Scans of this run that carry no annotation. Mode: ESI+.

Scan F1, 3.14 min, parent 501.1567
# tall (above 30% of base peak)
501.1574
# medium (5-30%)
99.0497 118.0033 156.9868 193.0552 195.0822 207.0629 283.1511 301.0931
# short (below 5%)
98.9765 152.0796 153.0600 157.0167 174.0933 182.0906 182.1228 187.0920 190.0948 191.1459 225.9709 233.0657 263.0152 263.1248 273.1201 287.0413 309.1363 311.0892 319.0952

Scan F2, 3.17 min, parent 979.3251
# tall (above 30% of base peak)
501.1567
# medium (5-30%)
181.0511 185.0799 186.0954 247.8874 299.3307 309.1216 330.1649 395.0820 437.0798 459.9712 499.9136 500.6517 501.2374 501.3814 502.1606 503.1662 515.1707 517.1068 565.0648 591.0528 599.1899 618.5443 619.1179 631.0425 669.0782 681.6727 695.5898

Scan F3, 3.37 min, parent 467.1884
# tall (above 30% of base peak)
467.1873
# medium (5-30%)
95.0650 109.1047 122.0603 124.0514 137.0590 146.0614 153.1287 177.0327 191.0848 196.0999 197.0251 223.0939 225.1234 240.1349 241.1463 267.1776 268.1597 269.1111 282.0823 283.1548 299.0495 307.0812 325.1323 386.9348 414.7899 449.1814 452.1952

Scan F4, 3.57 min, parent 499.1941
# tall (above 30% of base peak)
499.1938
# medium (5-30%)
86.0641 120.0877 128.9925 133.1019 151.0401 152.0416 153.0545 179.0354 181.0488 195.1576 215.0566 223.0971 230.0535 243.0642 253.7975 255.1515 259.0495 263.0900 267.1619 267.7045 268.1607 277.1036 294.0385 323.1461 343.9308 359.0456 380.0336

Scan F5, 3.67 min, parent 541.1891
# tall (above 30% of base peak)
181.0514
# medium (5-30%)
145.0660 153.0569 177.0141 182.0527 183.0642 189.0987 195.1001 199.0587 211.0783 219.0764 221.1179 223.0760 225.1157 233.1183 247.0718 266.1549 267.1578 269.1670 281.1371 296.1620 297.1263 302.1339 305.0640 338.0134 362.1176 368.9813 444.1657

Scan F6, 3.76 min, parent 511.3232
# tall (above 30% of base peak)
267.1577
# medium (5-30%)
151.0379 181.0503 268.1616 298.1662 325.0848
# short (below 5%)
99.0832 127.0423 135.1364 136.0530 140.0677 152.0403 178.1185 183.9891 192.9032 197.0834 199.0640 225.0693 267.0699 267.2009 269.1686 287.1219 313.2068 314.1750 333.1263 451.1931 484.1818 509.2663

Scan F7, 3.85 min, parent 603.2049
# tall (above 30% of base peak)
603.1996
# medium (5-30%)
101.0657 103.0859 137.0588 181.0834 197.0890 210.0310 226.1538 236.1376 249.1066 253.0374 259.9903 262.9152 273.0149 304.1721 305.1381 307.0668 307.1086 307.1467 331.1447 339.0444 339.1774 357.1300 393.1891 419.1376 441.1400 497.6012 569.0840

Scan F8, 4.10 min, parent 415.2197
# tall (above 30% of base peak)
233.0795
# medium (5-30%)
107.0547 152.0526 188.0776 205.1330 233.1125 233.2630 234.0816
# short (below 5%)
103.1081 117.0766 166.0987 173.0872 175.0729 209.1226 215.0269 216.9608 231.1068 234.1229 238.1028 249.1757 274.1032 279.1583 289.1060 298.1115 324.1573 330.1075 340.1838 372.1187

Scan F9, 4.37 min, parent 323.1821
# tall (above 30% of base peak)
323.1816
# medium (5-30%)
106.0716 107.0504 111.0501 123.0523 128.0635 130.9998 131.0484 137.0632 140.1051 141.0974 143.0948 147.9987 150.1441 160.0497 171.1184 179.0426 182.9038 199.1142 205.0480 227.0564 229.1308 241.0868 246.0130 255.7635 258.1150 285.8934 289.1034

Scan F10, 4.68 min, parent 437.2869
# tall (above 30% of base peak)
419.2768 435.2418 437.2836
# medium (5-30%)
95.0514 102.0694 108.0546 115.1149 122.8588 123.0483 131.0890 133.1017 135.0119 148.9801 164.1194 165.0953 195.9412 206.0889 209.0099 215.0679 223.0939 255.1448 287.1392 298.0122 307.1438 345.1554 361.1613 389.2647 421.2294

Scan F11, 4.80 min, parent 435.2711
# tall (above 30% of base peak)
435.2682
# medium (5-30%)
107.0487 121.0500 123.0902 126.1121 139.0793 141.0577 153.0938 161.0224 166.0938 167.0686 199.0952 227.0811 251.1636 261.1169 269.1077 275.1445 279.1207 317.0535 319.1518 331.1958 352.0846 363.1776 397.1956 417.2603 419.2741 433.1932 433.2563

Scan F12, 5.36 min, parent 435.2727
# tall (above 30% of base peak)
435.2735
# medium (5-30%)
105.0755 107.0920 123.0441 124.0892 124.9987 125.0987 132.1107 149.1016 165.0938 172.9598 207.0691 211.1017 215.0682 227.1311 235.1196 241.9992 245.1368 247.1721 249.0696 322.2105 333.9404 335.1780 365.2531 399.2549 405.1909 413.0876 433.2427

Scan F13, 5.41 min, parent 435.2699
# tall (above 30% of base peak)
435.2723
# medium (5-30%)
105.0704 107.0873 131.8383 149.0960 165.0903 167.0654 171.0974 177.0399 193.0877 199.1196 203.1111 218.0331 223.0810 228.1327 233.0983 261.1093 267.1536 273.1882 277.0590 277.1186 277.1550 336.1362 336.1895 355.0696 397.0790 403.2544 433.2516

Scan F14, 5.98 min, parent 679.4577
# tall (above 30% of base peak)
184.0747 677.3411 677.4023 679.4576
# medium (5-30%)
125.0975 127.1184 147.0766 151.0810 157.0858 171.1082 171.7902 177.1012 183.9945 228.1303 231.8018 258.1281 263.1665 277.1954 281.2577 283.1878 325.2173 367.2950 395.2284 436.3198 510.2423 540.3818 561.2111 677.2790

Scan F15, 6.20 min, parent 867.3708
# tall (above 30% of base peak)
453.1666 454.1707
# medium (5-30%)
177.0538 223.0878 322.3527 417.1938 437.1982 451.2569 453.2555 455.1665 456.1629
# short (below 5%)
137.0659 209.1506 276.2169 277.0733 309.1675 329.8729 438.1955 439.2067 455.2986 495.2453 535.3298 585.3216 607.4129 642.0146 685.3948 829.2965 867.3640

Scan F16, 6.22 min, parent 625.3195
# tall (above 30% of base peak)
437.2127 625.3190
# medium (5-30%)
125.0974 143.1095 153.0946 167.0815 185.0992 211.0948 212.1043 221.1090 227.1331 233.1569 269.1272 273.1565 294.1949 297.1343 397.2212 415.2354 436.9975 438.2139 455.2260 473.2744 588.3266 589.7595 590.3244 622.3904 623.2892 623.3372

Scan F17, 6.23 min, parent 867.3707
# tall (above 30% of base peak)
453.1663
# medium (5-30%)
210.0917 281.1548 354.1876 437.1928 438.2076 449.2661 451.2590 454.1690 454.2444 455.1716 456.1755 471.1924 863.5316 865.4943
# short (below 5%)
135.0880 165.1370 243.1227 269.1533 270.2142 394.2535 403.0644 452.2398 452.3436 459.2689 469.2518 565.3494 605.5333

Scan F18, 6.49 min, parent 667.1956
# tall (above 30% of base peak)
337.1056 353.0782 354.0826
# medium (5-30%)
123.0436 131.0887 133.1059 139.0789 149.0637 153.1353 197.0162 223.1586 227.1411 231.1847 247.1306 265.1241 275.1669 285.0640 288.0926 295.1429 309.1740 321.2004 348.6904 349.0988 350.1581 353.2261 355.0791 356.0799 665.3614

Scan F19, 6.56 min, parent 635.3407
# tall (above 30% of base peak)
320.1841 337.1049
# medium (5-30%)
63.0089 79.0599 97.9962 163.1202 171.1112 186.0795 227.1380 229.7790 262.1587 275.1577 313.2425 319.2233 321.1813 322.1947 335.1326 337.1827 338.1091 367.1624 375.2432 399.2187 415.2472 445.1552 475.2140 593.2454 617.2561 635.3480

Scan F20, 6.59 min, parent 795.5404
# tall (above 30% of base peak)
795.5439
# medium (5-30%)
129.0734 155.0724 227.0956 275.1638 283.1511 314.1996 397.3018 406.2334 407.2410 411.2388 415.2791 421.2511 429.2814 431.2317 460.0780 476.7006 486.4018 487.3316 491.0423 517.0405 595.3492 741.5052 741.5918 780.3741 791.4077 791.4525 793.4358

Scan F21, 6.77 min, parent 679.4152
# tall (above 30% of base peak)
679.4155
# medium (5-30%)
83.0900 89.0658 98.1104 102.1036 119.0942 133.0856 137.1009 151.1195 168.1057 193.1162 223.1236 233.1570 247.2031 289.1199 311.1703 349.8689 365.2300 368.2678 375.2586 405.2300 429.2992 451.2657 455.2608 467.2742 485.3468 559.2690 677.4087

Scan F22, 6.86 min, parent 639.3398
# tall (above 30% of base peak)
99.0495 159.0781 163.1071 172.8834 189.1201 209.1185 223.1734 225.1138 227.1284 241.1950 256.1453 295.1530 311.1027 315.1372 371.1601 379.2071 421.2140 424.1687 434.9047 439.2600 451.2220 481.2725 562.3554 587.3854 602.3468 609.3338 636.2592 637.7392

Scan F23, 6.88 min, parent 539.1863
# tall (above 30% of base peak)
539.1855
# medium (5-30%)
95.0570 112.0873 142.0838 150.0686 155.1057 169.1041 174.1349 209.1645 228.8963 234.0860 235.2035 241.1579 264.1636 265.1467 284.2691 287.2125 295.3511 351.2114 353.2222 413.1830 413.2476 418.1599 426.2194 438.2814 481.2681 536.3271 536.3732

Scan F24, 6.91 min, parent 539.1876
# tall (above 30% of base peak)
539.1842
# medium (5-30%)
93.0771 115.0656 116.9065 122.0556 125.1013 127.0779 135.0831 137.1447 145.0872 153.0516 155.1077 161.0421 166.0907 171.1074 179.1517 181.1230 199.1170 200.1168 227.1315 251.1874 267.1637 275.1997 301.1491 306.1508 316.1754 399.2409 401.4925

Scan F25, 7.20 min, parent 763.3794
# tall (above 30% of base peak)
421.2320
# medium (5-30%)
157.1337 183.0332 184.0738 321.1449 365.1365 366.1312 385.0361 422.2383 423.1750 423.2440 487.2484 513.1382 647.4197 749.0485
# short (below 5%)
112.0853 131.9688 144.0764 175.1517 176.0078 184.1105 262.9989 296.1172 325.9743 366.1598 371.1605 499.3053 567.3545

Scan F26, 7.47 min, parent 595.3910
# tall (above 30% of base peak)
319.2211 595.3848
# medium (5-30%)
86.1027 127.1209 130.0737 149.0287 164.9310 175.1152 205.8750 209.1162 222.9900 231.0946 283.0479 293.0811 309.2446 315.1275 315.2192 317.1107 317.2083 319.1209 321.2326 351.2571 407.2964 493.3629 551.3991 577.3966 578.3915 593.6812

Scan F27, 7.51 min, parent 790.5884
# tall (above 30% of base peak)
133.0890 184.0773
# medium (5-30%)
87.0476 88.9719 111.1194 117.0895 126.0049 127.1498 142.9501 157.0900 177.1124 177.1330 182.1925 185.0774 197.8599 205.1196 216.1505 227.2395 250.1178 265.1632 293.2236 337.2168 347.2076 353.1405 440.9787 530.2867 627.2766 788.6132

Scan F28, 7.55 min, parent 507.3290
# tall (above 30% of base peak)
507.3260
# medium (5-30%)
99.0436 111.1214 124.0976 133.0891 135.0046 142.0578 155.0754 164.9247 171.0666 186.0926 201.0714 209.0496 213.0781 219.0679 230.1160 235.0573 239.0543 243.1204 267.1639 295.1087 297.2845 321.2004 364.8835 379.1995 381.1879 420.8062 470.1650

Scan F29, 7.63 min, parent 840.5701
# tall (above 30% of base peak)
840.5745
# medium (5-30%)
120.9883 148.0905 155.0919 177.1140 184.1208 189.9079 235.2002 284.9059 312.1972 340.8541 351.1551 351.1961 365.2057 375.2609 385.2146 387.2891 395.2592 415.2053 421.2238 451.3314 475.2684 502.6721 597.3218 604.1916 737.4387 804.4104 839.0654

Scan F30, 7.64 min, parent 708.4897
# tall (above 30% of base peak)
708.4913
# medium (5-30%)
89.0636 123.0434 164.9219 184.0777 200.1279 259.0322 261.2186 289.0849 292.1007 321.1999 321.2390 326.0129 331.0101 332.2191 343.2289 377.2707 385.1785 386.1984 406.2859 466.2759 467.3152 517.3106 526.2967 536.1378 640.3665 649.3060 705.3938

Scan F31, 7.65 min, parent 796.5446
# tall (above 30% of base peak)
796.5479
# medium (5-30%)
95.0571 99.0871 111.0627 125.0760 125.0961 135.1040 137.1006 143.1116 151.1201 164.9401 211.0923 237.1465 245.1379 306.8680 315.0739 385.1735 422.2960 440.2648 452.2491 492.3027 526.2338 551.3513 668.5796 678.3552 792.7781 794.7555 794.8391

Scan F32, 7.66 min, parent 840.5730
# tall (above 30% of base peak)
840.5712
# medium (5-30%)
89.0638 121.1066 171.1004 183.2214 184.0807 207.1285 207.1800 209.1618 223.1676 229.1220 275.2032 288.8557 307.1850 345.2396 381.1840 385.1802 423.2851 465.2428 476.3142 505.1317 517.2980 561.3474 566.2325 638.4324 652.5378 702.9279 714.4905

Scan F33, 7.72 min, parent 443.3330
# tall (above 30% of base peak)
443.3340
# medium (5-30%)
53.0408 93.0744 133.0969 140.0677 142.9529 145.1042 150.0396 165.1624 173.1320 174.0408 175.1228 177.9408 185.0530 186.0847 190.1277 193.1159 208.1340 228.1604 236.1293 252.2412 254.9984 269.1498 353.2489 362.8476 369.2024 385.1706 405.1659

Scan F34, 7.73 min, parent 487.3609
# tall (above 30% of base peak)
487.3581
# medium (5-30%)
109.1087 142.9507 151.0811 160.9919 173.1320 200.1650 200.9926 209.1504 223.0639 225.2304 226.1322 234.0894 237.1100 241.0225 244.9576 252.1212 308.8318 322.1633 346.2378 376.1905 379.2502 398.9679 446.2876 451.3030 477.0003 485.3373 485.3811

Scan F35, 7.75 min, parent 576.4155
# tall (above 30% of base peak)
576.4156
# medium (5-30%)
73.9870 110.1119 178.1002 181.0489 223.1978 265.1669 269.2089 277.1769 290.1924 292.2379 293.1663 301.1357 306.2458 307.2206 313.9994 339.2170 340.1769 341.0060 367.2957 372.3109 391.9009 395.1700 409.2581 468.9989 517.3851 573.4513 573.7988

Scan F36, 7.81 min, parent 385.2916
# tall (above 30% of base peak)
385.2929
# medium (5-30%)
90.0665 95.1017 135.1157 220.8960 253.1260 324.3251 325.3259 332.2744 334.3647
# short (below 5%)
97.1029 107.0876 109.0693 133.0923 139.1119 141.1001 151.0860 159.1209 164.9300 165.1624 173.1373 207.0601 230.1856 259.0521 260.0705 313.2421 327.0689 352.0768

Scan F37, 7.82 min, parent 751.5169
# tall (above 30% of base peak)
751.5162
# medium (5-30%)
89.0676 127.1499 133.0923 163.0743 294.2048 321.2444 385.2625 530.3372 749.4214 749.5029
# short (below 5%)
95.0494 206.8999 253.1196 271.1002 293.1846 368.3093 373.1893 413.3372 416.9053 419.2179 439.2106 463.2902 476.3885 480.9942 526.3712 568.2025 642.4273

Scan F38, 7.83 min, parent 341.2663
# tall (above 30% of base peak)
341.2634
# medium (5-30%)
91.0595 93.0744 97.0422 105.0394 106.0883 107.0876 109.1067 123.0835 123.1210 124.9362 128.9606 132.0328 133.1084 138.1080 142.9525 148.8830 158.0621 170.1166 173.0039 177.0960 183.0898 185.0314 197.0500 197.1142 283.1613 291.1443 296.2816

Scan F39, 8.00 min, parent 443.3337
# tall (above 30% of base peak)
443.3351
# medium (5-30%)
315.0940 389.1753
# short (below 5%)
107.0896 109.1045 118.0896 124.9472 142.9499 149.1401 164.9249 179.0694 180.9657 204.1726 217.0632 225.1707 233.0929 250.1964 259.0382 277.0565 278.1162 279.3375 284.9032 294.2763 315.2152 326.2973 333.1096 390.1706 435.9380

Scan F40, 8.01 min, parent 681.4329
# tall (above 30% of base peak)
681.4324
# medium (5-30%)
97.0813 125.0929 133.0923 159.1284 175.0728 175.1149 183.1731 213.1102 233.2173 251.1279 254.1611 255.1158 326.9188 329.1690 332.1873 351.1778 363.2452 376.2533 377.2421 382.1435 537.3871 559.2962 561.2206 662.3036 678.4312 678.4833 679.4277

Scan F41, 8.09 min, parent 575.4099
# tall (above 30% of base peak)
575.4099
# medium (5-30%)
61.9357 139.0764 163.1145 193.0105 205.1305 224.0144 231.1814 248.2221 263.2015 294.2109 295.1117 307.2625 309.2435 311.2497 332.2264 345.1615 349.2358 358.9271 359.2551 383.2470 396.2835 431.2227 434.8587 447.8459 515.2557 517.3442 573.5252

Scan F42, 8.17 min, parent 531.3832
# tall (above 30% of base peak)
531.3841
# medium (5-30%)
95.0918 107.0874 135.0876 145.1087 171.1158 179.1064 185.1013 189.0653 205.1903 209.1184 230.2485 246.1034 250.1551 253.1570 261.1578 262.1417 275.1963 291.2047 303.1981 313.2449 322.1663 333.2382 339.1831 379.2224 399.4199 411.2818 447.2783

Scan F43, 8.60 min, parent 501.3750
# tall (above 30% of base peak)
501.3719
# medium (5-30%)
133.0898 137.9909 141.0620 142.9522 148.1269 198.9908 202.8905 203.0462 205.2274 211.1054 223.0634 227.1013 238.1299 255.2329 270.1612 283.2610 304.2720 338.2354 363.2901 405.1451 431.1072 441.0405 442.2018 455.3058 463.1908 499.2733 499.3521

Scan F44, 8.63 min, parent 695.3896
# tall (above 30% of base peak)
695.3849
# medium (5-30%)
81.0389 93.0753 113.0637 177.1724 184.0698 211.0922 223.1022 226.1050 243.8448 247.0945 314.0231 320.1466 323.2270 325.2457 337.1215 345.2246 354.2653 357.2009 358.2499 365.2593 367.2032 388.7932 396.1533 401.2616 458.9569 534.3448 603.1423

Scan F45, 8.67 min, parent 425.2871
# tall (above 30% of base peak)
425.2900
# medium (5-30%)
93.0757 95.0865 96.9289 97.0718 104.1120 109.0717 111.1240 118.1613 121.0664 121.1050 127.1144 147.0073 149.0290 158.9836 189.1647 195.1050 203.1720 221.1509 257.2102 263.0837 275.1714 282.2364 301.1541 324.3321 325.3226 375.2824 397.6760

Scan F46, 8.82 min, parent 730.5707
# tall (above 30% of base peak)
339.2870
# medium (5-30%)
95.0901 109.1088 117.0960 121.1046 133.1039 163.1530 164.9352 165.0526 184.0728 263.2441 289.1128 293.2272 305.2132 313.2668 319.2303 340.2971 343.2632 364.2637 372.1686 379.1691 411.3191 413.7860 418.8803 438.3228 450.3367 459.2644 612.9958

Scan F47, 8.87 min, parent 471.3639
# tall (above 30% of base peak)
471.3609
# medium (5-30%)
96.0617 120.9953 124.9451 129.0712 146.9177 174.1353 189.2134 203.1430 212.1104 221.1650 228.0314 229.0802 251.0443 267.1968 271.1200 271.1887 289.2480 303.1469 304.9493 317.0073 363.1659 370.7549 407.1852 413.3212 454.3404 461.0212 468.0388

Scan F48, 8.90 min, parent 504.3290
# tall (above 30% of base peak)
236.1296 237.1306 444.3048 504.3276
# medium (5-30%)
85.0415 97.1066 109.1085 117.0742 126.0627 152.1087 162.1267 163.1133 181.1219 190.1230 202.1720 208.1335 209.1340 216.0994 218.1209 254.1402 255.1360 332.1790 390.1964 392.1947 393.2093 442.2813 445.3071 502.3158

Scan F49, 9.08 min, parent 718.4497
# tall (above 30% of base peak)
716.4418 718.4525
# medium (5-30%)
127.1567 150.0909 166.1141 173.1373 184.0756 214.0690 250.1777 255.1192 258.8219 286.0185 308.0815 351.2010 353.2640 366.2332 405.1661 419.2930 430.2791 446.2837 531.3221 572.3564 655.4191 656.4138 658.4387 659.4299 697.4060 715.4617

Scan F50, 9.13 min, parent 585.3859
# tall (above 30% of base peak)
421.2551
# medium (5-30%)
98.9229 107.9717 109.1065 133.0417 159.0329 205.1683 209.1156 218.1215 221.0553 223.1022 231.0788 235.1334 236.1404 270.1940 301.1386 307.1883 309.1075 316.2674 318.1154 325.2099 328.9631 348.1559 397.2183 473.2257 582.3760 583.3904 585.3871

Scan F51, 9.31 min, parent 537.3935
# tall (above 30% of base peak)
535.3257 537.3927
# medium (5-30%)
124.0980 167.0581 167.8271 189.1640 193.0447 195.0671 213.0754 214.0851 223.1439 236.1304 237.1435 269.1398 272.1484 278.1493 279.1348 282.2812 291.1644 335.3138 377.8383 393.9016 399.2139 447.3714 465.2430 481.3034 482.2807 518.4245

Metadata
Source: Mus musculus
Instrument: maXis
This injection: blank injection
Run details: extract: methanol-water (7:3); method: C18 reverse phase, ESI positive, maXis impact HD; material: duodenum tissue
Title: GF vs. SPF Mouse Duodenum
